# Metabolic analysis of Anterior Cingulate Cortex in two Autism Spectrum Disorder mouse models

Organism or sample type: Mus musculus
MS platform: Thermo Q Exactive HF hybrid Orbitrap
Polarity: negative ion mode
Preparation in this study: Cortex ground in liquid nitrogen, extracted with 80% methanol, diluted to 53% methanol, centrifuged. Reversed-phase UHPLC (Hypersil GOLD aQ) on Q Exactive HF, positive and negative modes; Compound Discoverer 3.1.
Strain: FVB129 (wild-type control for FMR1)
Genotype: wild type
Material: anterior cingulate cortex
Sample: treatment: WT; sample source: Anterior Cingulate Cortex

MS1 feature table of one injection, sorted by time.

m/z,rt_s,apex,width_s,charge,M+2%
234.9135,493,1.1e5,9,-,-
283.3516,493,7.1e4,4,-,-
115.9167,493,7.0e4,3,-,-
235.9128,494,1.1e5,2,-,-
255.3079,494,7.0e4,9,-,-
115.0768,494,5.0e5,11,-,-
234.9081,494,9.6e4,3,-,-
255.0894,495,8.4e4,4,-,-
261.1350,495,7.1e4,4,-,-
144.0459,496,9.4e4,6,-,-
235.0390,496,1.2e5,5,-,-
115.8979,496,1.7e5,6,-,-
116.9055,497,1.5e5,6,-,-
236.0432,497,1.4e5,3,-,-
171.0568,497,9.3e4,4,-,-
235.0446,497,8.1e4,1,-,-
116.9525,498,1.5e5,4,-,-
118.9246,499,6.1e5,21,-,-
115.9160,499,7.7e4,3,-,-
235.9081,499,1.9e5,3,-,-
115.8982,499,1.8e5,7,1,-
116.9056,499,1.5e5,4,-,-
151.0404,499,1.2e5,31,-,-
236.0431,499,1.2e5,1,-,-
115.9448,499,1.1e5,3,-,-
255.1603,499,7.5e4,6,-,-
236.0357,500,1.2e5,3,-,-
234.9107,501,1.2e5,3,-,-
115.9159,501,8.1e4,4,-,-
115.9431,502,1.8e5,4,-,-
115.9442,503,1.8e5,1,-,-
236.0421,504,1.7e5,4,-,-
115.8996,504,1.5e5,2,-,-
116.9526,504,1.4e5,4,-,-
116.9071,504,1.2e5,2,-,-
234.9143,504,1.0e5,2,-,-
255.3089,505,6.9e4,3,-,-
235.9064,506,1.9e5,6,-,-
234.9089,506,1.2e5,5,-,-
255.1575,506,7.4e4,7,-,-
